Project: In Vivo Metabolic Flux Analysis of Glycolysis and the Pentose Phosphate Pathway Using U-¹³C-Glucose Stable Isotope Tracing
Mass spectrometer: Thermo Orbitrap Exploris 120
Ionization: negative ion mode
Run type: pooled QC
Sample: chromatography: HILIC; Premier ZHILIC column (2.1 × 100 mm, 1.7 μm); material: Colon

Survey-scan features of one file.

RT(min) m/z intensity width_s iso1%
3.08 405.048 7.8e4 3 19
3.08 391.033 6.9e4 3 15
3.10 515.175 5.7e4 21 -
3.11 525.665 6.0e4 19 48
3.11 501.665 9.7e4 21 50
3.11 513.665 5.8e4 20 47
3.15 411.935 5.0e4 5 -
3.15 393.963 6.1e4 5 20
3.15 412.934 4.4e4 5 -
3.18 405.048 3.3e4 3 -
3.19 423.059 4.5e4 3 17
3.19 449.005 3.1e4 5 -
3.20 402.117 8.6e4 8 25
3.20 522.090 7.2e4 2 29
3.20 433.028 4.4e4 5 -
3.21 401.100 3.0e5 2 18
3.21 633.102 8.2e4 2 34
3.21 543.112 8.1e4 3 36
3.21 428.061 7.9e4 3 16
3.21 715.106 4.8e4 3 44
3.21 414.057 4.7e4 4 26
3.21 488.070 4.5e4 3 32
3.21 578.060 4.5e4 3 24
3.21 400.102 4.1e4 3 -
3.21 504.048 4.1e4 3 19
3.21 625.115 4.0e4 3 53
3.21 393.113 3.5e4 3 25
3.21 469.099 3.2e4 3 37
3.22 500.657 4.5e4 19 47
3.22 398.079 3.7e4 4 40
3.26 444.082 1.3e5 5 19
3.26 412.069 6.8e4 4 20
3.27 417.060 8.4e4 3 -
3.27 454.035 7.5e4 2 28
3.27 473.966 4.0e4 4 -
3.27 548.175 3.8e4 3 25
3.28 399.096 7.5e4 3 21
3.28 394.982 6.1e4 4 26
3.28 478.079 5.9e4 3 26
3.28 443.131 5.8e4 3 32
3.28 421.078 5.4e4 3 16
3.28 418.059 5.2e4 3 -
3.28 472.968 4.2e4 4 -
3.28 439.018 3.9e4 4 -
3.28 534.001 3.5e4 3 -
3.28 599.133 3.5e4 2 33
3.28 393.984 3.4e4 4 -
3.28 419.055 3.4e4 3 24
3.28 535.999 3.3e4 4 -
3.28 535.002 3.2e4 4 -
3.30 437.074 6.7e4 5 -
3.30 455.085 5.3e4 4 19
3.32 487.649 4.9e4 21 15
3.32 427.146 3.4e4 3 20
3.36 418.030 3.1e4 2 15
3.37 452.966 4.1e4 3 -
3.37 451.968 3.1e4 3 -
3.38 549.915 3.2e4 2 35
3.39 418.017 1.6e5 2 23
3.41 462.192 1.0e5 4 21
3.41 579.930 3.5e4 11 -
3.43 650.247 5.2e4 4 34
3.43 1004.337 3.0e4 12 52
3.44 455.085 9.7e4 5 16
3.46 980.678 4.6e4 6 -
3.46 692.669 4.3e4 5 29
3.46 872.009 3.9e4 5 61
3.46 515.993 3.7e4 6 -
3.46 871.344 3.6e4 6 34
3.46 783.005 3.4e4 6 52
3.46 498.325 3.3e4 6 -
3.46 464.986 3.1e4 6 -
3.47 838.005 1.7e5 5 51
3.47 836.008 1.3e5 5 78
3.47 838.671 1.0e5 5 80
3.47 404.132 1.0e5 4 17
3.47 694.001 8.8e4 5 24
3.47 696.664 8.2e4 5 -
3.47 837.506 6.9e4 5 -
3.47 693.335 6.6e4 5 23
3.47 491.153 5.2e4 5 23
3.47 979.347 4.8e4 6 30
3.47 942.014 4.2e4 4 71
3.47 978.680 4.1e4 6 38
3.47 730.002 3.9e4 5 45
3.47 839.503 3.5e4 5 77
3.47 409.986 3.3e4 5 -
3.47 730.668 3.1e4 5 -
3.47 658.665 3.0e4 4 -
3.47 766.669 3.0e4 5 -
3.48 836.674 1.0e5 5 97
3.48 694.667 1.0e5 5 -
3.48 840.002 9.7e4 6 37
3.48 695.332 9.5e4 6 -
3.48 873.341 6.0e4 5 37
3.48 836.508 5.8e4 5 -
3.48 874.007 5.2e4 5 -
3.48 785.002 4.6e4 6 30
3.48 943.512 4.5e4 5 148
3.48 834.677 4.1e4 5 79
